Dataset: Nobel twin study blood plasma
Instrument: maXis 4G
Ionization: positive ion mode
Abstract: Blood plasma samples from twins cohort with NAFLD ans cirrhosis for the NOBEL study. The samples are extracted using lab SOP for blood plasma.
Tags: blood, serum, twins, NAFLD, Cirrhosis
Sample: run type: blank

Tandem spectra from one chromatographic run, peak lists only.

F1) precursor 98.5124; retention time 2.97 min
79.0152	8
81.9618	8
82.9982	7
85.0251	6
87.0042	100
88.0075	15
94.0294	11
95.0138	9
96.0092	74
97.0112	19

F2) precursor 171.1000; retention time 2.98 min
78.9920	12
88.9799	13
90.9022	5
93.0740	15
111.0815	39
112.0512	9
118.9122	9
125.0958	16
125.9838	15
129.9335	8
131.9367	12
146.9953	6
149.9393	12
150.0154	13
153.0927	19
171.1015	100

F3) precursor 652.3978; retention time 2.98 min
94.0652	15
130.0488	15
143.0525	18
181.0866	15
212.9152	19
244.1312	100
245.1312	26
262.9575	22
278.9290	19
311.2097	14
374.4283	15
394.9868	14
395.1422	18
424.9951	14
466.7578	22
471.2606	18
485.4648	14
487.1756	16
494.9184	20
535.0200	14
611.2697	17
652.4050	24

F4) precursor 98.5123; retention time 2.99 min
76.0187	11
77.0220	12
85.0229	11
87.0037	100
87.0694	13
94.0323	13
96.0096	71

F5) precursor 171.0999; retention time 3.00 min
79.0531	11
84.9599	16
90.9030	5
109.0985	9
111.0794	23
125.1001	25
125.9865	12
130.1207	13
131.9297	13
137.9654	16
144.9552	8
146.0661	10
146.9629	9
147.9705	12
149.9408	7
150.0164	12
161.0636	13
167.9507	14
171.0999	100

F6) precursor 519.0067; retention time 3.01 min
119.0014	18
247.0909	17
252.9270	20
259.0824	16
269.9355	16
287.1259	20
321.9404	19
351.9743	17
397.4802	18
418.4670	17
442.8846	17
451.4911	44
452.0675	17
472.0126	16
476.1114	18
479.9500	19
486.9478	17
490.7663	18
498.4986	93
498.7161	22
507.4959	100
507.9949	16

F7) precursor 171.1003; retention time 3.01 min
81.0713	12
84.9615	22
88.9497	10
90.9042	8
92.9988	5
115.0764	11
125.0975	9
130.9720	12
144.9921	9
147.9580	9
148.9395	5
149.9407	17
149.9717	7
150.9378	10
155.9759	14
157.0714	13
171.0983	100

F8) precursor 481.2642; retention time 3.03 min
129.8844	13
141.9946	12
152.9547	12
251.1321	5
266.9018	8
295.1290	10
308.1449	14
310.7270	13
317.1230	11
324.9231	8
335.1627	9
335.9362	19
369.1718	11
372.7905	11
379.0128	5
405.7286	15
419.8531	6
434.9931	11
441.2278	9
458.2874	8
461.2430	9
481.2630	100

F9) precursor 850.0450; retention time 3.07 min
137.9067	5
167.9336	5
193.0707	6
201.0735	5
285.9300	5
299.9355	6
319.9317	5
321.9086	8
328.9866	5
383.9417	5
399.6713	6
408.9889	6
472.3719	5
503.9719	7
539.9663	6
625.2005	5
670.9639	6
671.8755	6
688.2183	5
807.9949	100
809.0088	25
850.0468	16

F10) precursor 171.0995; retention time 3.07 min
81.0697	8
88.9493	11
90.9037	15
111.0780	25
119.0521	15
128.9755	14
131.9285	20
132.0070	14
135.1151	12
149.9431	8
152.9358	14
157.0756	12
159.9464	11
165.0023	8
171.0993	100

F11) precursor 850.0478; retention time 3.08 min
158.8893	7
227.9285	10
253.9244	7
299.9299	11
317.6848	6
319.9366	12
337.9463	7
346.9382	6
390.8066	6
419.9323	6
472.9301	6
479.7975	7
496.0755	6
499.1666	7
517.7837	6
551.8367	6
675.9797	7
712.6465	6
808.0013	100
808.9860	15
809.9940	13
850.0510	22

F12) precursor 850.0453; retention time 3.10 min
224.0987	8
234.9744	9
275.7716	11
299.9228	13
357.9545	8
358.7083	7
418.7548	9
431.9655	11
452.7905	11
457.2659	9
471.9594	8
510.2930	8
515.9909	9
591.2878	8
655.9790	9
675.9749	7
702.4313	9
708.5828	10
728.4974	8
807.8937	8
808.0061	100
808.9995	28

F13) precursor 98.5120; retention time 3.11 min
87.0051	57
87.5240	13
88.4891	12
88.5240	14
96.0090	100
96.5321	32
98.5127	47

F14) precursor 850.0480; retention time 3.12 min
228.9046	5
245.9393	12
248.9179	11
249.9021	13
250.9107	11
256.9757	5
299.9308	7
319.9354	20
343.0216	6
348.9723	6
359.9646	7
366.1221	5
391.9250	6
471.0158	6
543.9666	8
563.9919	6
613.7443	8
676.9924	10
808.0042	100
809.0159	10
810.0040	6
821.0936	6

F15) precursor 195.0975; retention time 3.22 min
113.9648	47
120.0299	30
135.0550	23
138.0676	24
141.0709	34
155.0287	22
159.0157	25
170.9837	36
172.9758	25
173.0833	42
176.9968	38
178.9502	30
181.9630	19
188.9168	20
193.0246	42
195.0936	100

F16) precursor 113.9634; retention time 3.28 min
79.0149	3
88.0256	11
90.9480	35
97.0659	8
103.0238	9
108.0119	12
108.9571	9
113.9636	100

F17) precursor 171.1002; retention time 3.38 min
79.0544	11
84.9606	24
100.9926	7
107.0319	11
112.9537	11
116.9285	10
128.9539	10
129.0116	15
130.9349	10
131.8995	8
150.0146	32
151.0313	11
153.0938	9
154.9340	10
157.0689	12
165.0098	13
171.1011	100

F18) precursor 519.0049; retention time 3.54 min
120.0848	12
176.9322	13
241.8189	15
247.9423	13
294.1232	12
351.8846	11
376.9471	16
377.9101	15
401.1776	14
427.1767	17
442.4928	13
444.8569	13
451.4867	22
452.0094	12
465.8432	12
498.4931	100
498.7199	21
507.5009	56
508.0009	35
510.4979	14
511.8176	16
516.4962	20

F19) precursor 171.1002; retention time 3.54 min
84.9592	12
90.9020	4
100.9910	22
119.0292	4
130.0072	6
131.9286	10
135.0801	10
156.0611	12
171.0991	100

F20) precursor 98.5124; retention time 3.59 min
77.9967	26
78.0237	11
80.9918	6
82.9959	17
84.0830	8
87.0045	100
89.0021	4
90.9488	8
96.0095	95
97.0093	22

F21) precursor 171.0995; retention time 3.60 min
78.9960	9
83.0836	8
84.9593	16
88.0136	16
95.0510	8
98.9612	8
110.0686	8
113.0579	8
115.0242	9
119.0845	10
123.0129	9
129.9983	8
131.9307	11
132.0000	6
134.9919	8
135.0359	7
135.9382	8
150.0140	16
155.9746	7
165.9543	6
167.9577	6
171.0972	100

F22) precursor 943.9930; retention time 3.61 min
80.9478	17
318.1508	9
345.0313	10
345.7683	8
389.6893	8
406.8062	9
426.9578	8
427.9150	9
430.9572	9
431.0641	8
443.0628	7
452.7120	8
467.0845	9
533.0724	8
556.8967	7
598.8057	9
722.8660	11
743.9035	7
781.7115	10
831.6938	8
839.6354	7
943.9948	100

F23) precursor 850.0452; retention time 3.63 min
80.9494	5
155.9828	7
175.9897	13
228.9103	5
230.0887	6
230.9200	5
250.9176	5
348.8958	5
355.9468	5
365.1174	5
380.2385	7
486.0196	5
526.9575	5
563.9644	10
568.9072	5
623.7612	5
655.9714	9
752.5078	5
785.3626	5
807.4698	5
807.9996	100
809.0004	19

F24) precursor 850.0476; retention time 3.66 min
83.0223	10
195.1045	7
228.9108	9
245.9130	7
245.9450	19
258.8367	9
276.9851	7
319.9312	7
348.9765	7
388.7903	7
422.8788	9
441.7286	9
586.9488	8
609.7708	7
675.9827	14
694.0014	12
695.9835	12
778.7469	7
806.0198	8
808.0022	100
809.0037	35
850.0394	15

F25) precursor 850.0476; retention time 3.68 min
173.9876	5
216.9550	6
233.1034	6
234.9726	8
287.9727	5
315.9397	5
322.9378	5
337.9514	6
372.7513	5
409.9402	9
448.8698	5
452.9244	6
460.9874	6
543.9537	16
546.8483	6
558.8281	7
641.3497	6
675.9783	13
733.8017	6
749.3428	6
807.9995	100
809.0051	17

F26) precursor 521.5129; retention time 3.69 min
169.0800	17
208.9634	21
268.1642	17
286.9040	20
293.1024	17
305.9318	20
320.9020	18
345.2030	17
363.9832	18
392.1232	16
395.2252	19
418.8722	22
433.9573	21
436.9131	19
458.9397	20
498.4972	37
498.9923	17
507.4949	100
508.0046	17
508.4945	21
516.4916	42
519.0397	19

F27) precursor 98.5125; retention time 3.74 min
80.9435	8
87.0045	74
88.0255	15
88.9530	10
94.0277	13
96.0108	100
97.0088	34

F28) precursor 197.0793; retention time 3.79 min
98.9539	9
98.9764	10
111.0796	7
113.9622	15
121.0994	9
128.9508	10
135.0314	10
135.1144	9
137.0507	11
137.1020	8
154.9641	7
155.0309	10
159.0216	11
173.0567	11
173.9866	11
181.1163	9
195.0583	11
197.0795	100

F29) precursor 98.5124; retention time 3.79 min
78.0008	16
79.0007	15
87.0060	100
96.0091	47

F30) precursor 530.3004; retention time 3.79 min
88.0447	18
127.0866	23
135.0079	20
155.0804	26
229.1565	100
302.1457	16
350.9261	17
394.9378	18
400.8705	17
410.1635	16
429.0264	23
435.1329	18
455.0237	26
467.3052	16
472.0608	19
498.4952	28
499.0054	30
507.5108	22
507.9988	19
508.5063	16
511.9943	17
530.2966	78

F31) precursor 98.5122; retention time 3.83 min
77.9822	18
87.0047	100
89.1095	8
90.9467	10
94.0309	17
95.9473	19
96.0083	77

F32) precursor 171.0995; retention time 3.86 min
84.9596	7
97.0676	6
110.0441	6
111.0450	7
111.0784	14
112.0851	7
115.0260	9
124.0811	8
128.9736	9
130.0064	16
131.9360	13
132.0015	7
149.9405	21
150.0156	9
154.9630	9
154.9838	5
156.0571	11
171.0983	100

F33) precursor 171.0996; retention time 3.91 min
84.9623	6
100.9935	8
102.0269	8
102.9704	7
106.0182	10
110.0701	8
110.9802	7
113.0968	8
114.0898	11
119.0192	6
131.9289	17
132.0052	8
139.0090	7
143.0826	8
146.9623	8
147.0543	14
149.9448	11
155.0621	7
157.0723	7
161.0550	9
169.0627	8
171.0983	100

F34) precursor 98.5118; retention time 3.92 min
85.5088	15
87.0036	48
88.0031	16
89.2814	5
96.0098	100
96.5294	32
98.5105	15

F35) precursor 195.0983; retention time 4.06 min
93.0710	38
110.9078	9
124.9558	17
134.9955	27
135.0446	100
136.0152	17
160.0252	23
177.0922	24
184.0870	6
185.0489	12

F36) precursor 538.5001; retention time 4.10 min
166.9471	13
171.9777	13
197.0564	16
233.0709	13
235.0911	12
240.8613	12
242.9551	17
248.9164	22
253.9938	19
309.8903	18
310.9468	13
320.9216	19
322.7903	14
331.2242	15
405.1224	14
414.8300	13
451.5062	34
452.8011	16
498.4920	100
500.1207	13
507.4986	77
507.9919	26

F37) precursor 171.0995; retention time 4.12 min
84.9575	7
107.0881	5
109.0627	1
111.0816	12
124.0825	3
128.9652	2
131.9275	3
139.0105	6
140.0034	3
147.9901	4
149.0184	3
149.9427	7
156.0377	3
164.8247	3
165.0081	7
167.9484	3
171.0997	100

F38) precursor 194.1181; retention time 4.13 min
102.9689	5
118.9878	12
126.9999	12
135.0419	12
139.1100	15
141.0690	10
142.9727	18
147.9614	12
148.9379	9
152.9796	12
161.0198	12
176.9810	14
177.1538	4
178.0139	13
187.1203	12
194.1195	100

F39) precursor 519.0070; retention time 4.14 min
150.9584	13
186.9313	17
204.9678	14
249.0006	16
284.9822	14
315.9026	17
329.1277	22
333.9007	14
364.8051	15
370.9761	19
372.1560	14
377.9922	21
382.0539	13
395.4697	27
457.1083	15
460.4926	17
491.9773	16
498.4976	58
498.9989	28
507.4988	100
509.4825	14
519.0015	16

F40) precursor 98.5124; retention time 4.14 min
77.9986	30
79.0182	17
87.0040	100
94.0278	12
96.0095	58
97.0088	14

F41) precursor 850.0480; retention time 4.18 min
82.9462	5
83.0185	6
175.9897	10
240.9701	6
245.9354	6
262.0432	5
279.1245	5
299.9332	9
302.9154	5
344.8746	6
463.0737	7
482.8638	9
543.9752	6
553.3445	5
566.6920	6
675.9813	11
676.9885	8
698.6903	7
708.3300	6
808.0007	100
809.0256	17
810.0173	8

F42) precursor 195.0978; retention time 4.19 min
86.9669	43
95.0791	14
123.0415	46
135.0426	100
136.0833	37
139.0606	58
154.9715	44
170.9863	54
172.9792	83
190.0111	41
190.0861	46

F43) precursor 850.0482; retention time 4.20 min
83.0219	10
135.0024	4
175.9885	5
197.1157	5
236.9569	6
245.9360	10
247.9343	8
249.9099	5
257.9505	6
316.1754	5
332.9036	5
339.9056	4
354.8274	5
429.9537	6
444.7736	5
454.9445	5
591.8688	7
675.9891	12
682.7198	6
807.9249	7
808.0040	100
809.0102	13

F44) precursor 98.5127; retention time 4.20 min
78.0015	15
87.0029	100
96.0104	31

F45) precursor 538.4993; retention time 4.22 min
103.9832	9
199.0624	9
236.8703	9
302.1772	12
308.8680	9
314.8615	9
319.9294	8
404.4108	13
405.0120	9
433.9422	12
434.0339	11
442.6959	9
448.9307	8
451.4778	10
454.9527	11
480.9877	11
482.7862	9
498.4963	57
499.4909	9
507.4994	100
519.5089	10
536.8567	12

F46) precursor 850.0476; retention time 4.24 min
227.9246	6
237.9730	8
239.9662	5
247.9349	6
248.9064	11
269.1225	6
269.9027	5
338.8625	5
434.9156	5
438.1805	5
482.2424	5
519.3901	5
526.9890	5
615.6768	5
621.8861	5
661.8123	6
675.7191	7
807.8842	7
807.9938	100
809.0322	6
810.0211	10
850.0516	17

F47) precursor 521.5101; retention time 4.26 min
207.0315	19
226.8907	12
295.0186	11
298.9581	13
332.8937	15
364.9659	12
382.8398	13
395.4750	11
420.2564	12
432.9911	12
433.1657	12
442.4790	12
451.5004	24
464.9552	12
498.4971	33
498.9568	13
498.9938	23
500.4767	17
507.4967	100
507.7455	13
508.4957	14
516.5409	12

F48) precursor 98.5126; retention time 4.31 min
77.9986	11
79.0004	6
79.0173	8
80.9911	5
82.9968	13
83.0678	5
87.0035	100
88.0234	6
96.0101	40
97.0107	7

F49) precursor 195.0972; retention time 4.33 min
106.0280	23
108.0047	20
108.9609	17
125.0412	15
131.9535	17
135.0061	13
135.0446	77
136.0559	28
136.0778	21
137.0532	9
154.9983	13
155.0220	18
161.1360	19
171.0295	17
181.1006	21
184.9916	13
185.0965	23
195.0984	100

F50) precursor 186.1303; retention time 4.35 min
84.9603	100
93.0346	14
97.0482	16
99.0612	20
105.9351	20
114.9550	14
121.1026	14
125.9875	21
127.0403	17
145.0158	17
145.1086	18
145.9273	14
147.9799	15
159.9670	16
163.0103	18
163.0287	14
163.1157	70
163.9407	19
165.1155	15
181.0314	44
181.1240	15
186.1308	16

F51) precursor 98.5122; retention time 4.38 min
87.0031	59
96.0088	100

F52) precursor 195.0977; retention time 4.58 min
84.9606	9
95.0511	20
113.0574	27
132.1737	24
134.9928	16
135.0442	77
136.0526	23
137.0974	16
137.1380	25
137.9869	36
138.0619	24
150.9559	26
152.9752	39
153.9352	33
164.0661	37
177.0276	22
183.8974	19
195.0994	100

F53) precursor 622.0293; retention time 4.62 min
182.9700	3
186.9637	3
227.9259	2
228.9099	3
229.9169	3
248.8968	2
269.9373	3
289.9443	2
291.9319	3
311.9464	3
379.8712	3
393.9684	4
397.0846	2
413.9762	3
455.9957	4
475.9959	4
477.9932	3
540.0109	11
541.0038	4
544.4525	2
558.0250	3
622.0304	100

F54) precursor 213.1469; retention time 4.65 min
84.9629	7
85.0275	11
108.9380	11
131.9272	11
137.0626	12
143.9977	31
149.9397	6
150.9697	12
151.0984	6
151.9417	10
158.9788	10
167.0667	6
170.9576	5
172.9597	14
193.0920	4
195.1384	8
209.0283	6
213.1472	100

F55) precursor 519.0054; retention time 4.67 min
156.9837	14
179.9828	14
214.8682	15
236.8337	17
268.8151	14
272.0508	18
308.7677	18
316.9448	14
320.0760	14
329.2865	13
347.9682	16
357.1967	16
388.8405	16
412.7414	17
438.9372	15
442.4942	20
450.2793	16
480.9964	17
482.9581	17
498.4760	39
507.4958	100
508.0028	16

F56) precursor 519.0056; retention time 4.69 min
217.0919	16
229.9205	15
293.9317	15
327.6698	19
333.2401	15
358.2417	15
399.0311	18
405.9433	18
419.0391	15
442.9219	17
451.4784	21
453.9669	25
461.2794	23
476.4265	16
498.4950	31
498.9909	48
499.4614	18
500.5140	28
507.5017	100
508.5111	20
511.0064	24
518.9989	15

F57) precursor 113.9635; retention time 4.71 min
82.0008	8
84.9587	6
86.9354	5
87.0444	10
88.0186	7
90.0009	7
90.9488	28
101.9870	8
108.0120	7
108.9567	7
113.9641	100

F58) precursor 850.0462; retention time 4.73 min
132.9947	7
210.9186	6
216.9574	6
228.9137	11
246.9178	6
253.9633	7
275.9242	7
283.0497	8
296.9530	6
309.9117	7
385.9893	6
429.9417	6
442.8906	7
489.8955	9
563.9620	8
569.9260	6
725.8475	7
754.7158	6
808.0059	100
809.0031	32
811.0223	6
850.0532	18

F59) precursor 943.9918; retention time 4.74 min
126.1279	10
150.8992	7
193.0802	8
229.9590	10
262.0950	8
379.0746	7
416.8956	6
483.0038	8
484.9901	8
557.2897	6
564.9854	6
626.6888	6
630.8575	7
631.2432	8
632.2771	6
640.6943	10
665.6324	7
693.9367	6
781.9459	9
783.7946	9
809.9489	6
943.9921	100

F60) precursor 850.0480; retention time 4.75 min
130.1700	5
131.0124	6
188.1059	5
229.9178	5
235.9801	4
244.9216	8
245.9391	5
272.9790	6
299.9293	6
318.9290	7
328.0439	7
370.3564	5
394.0737	5
411.9289	4
506.3632	6
543.9542	6
655.9971	6
680.9130	4
807.9916	100
808.9238	5
809.0081	15
850.0449	25
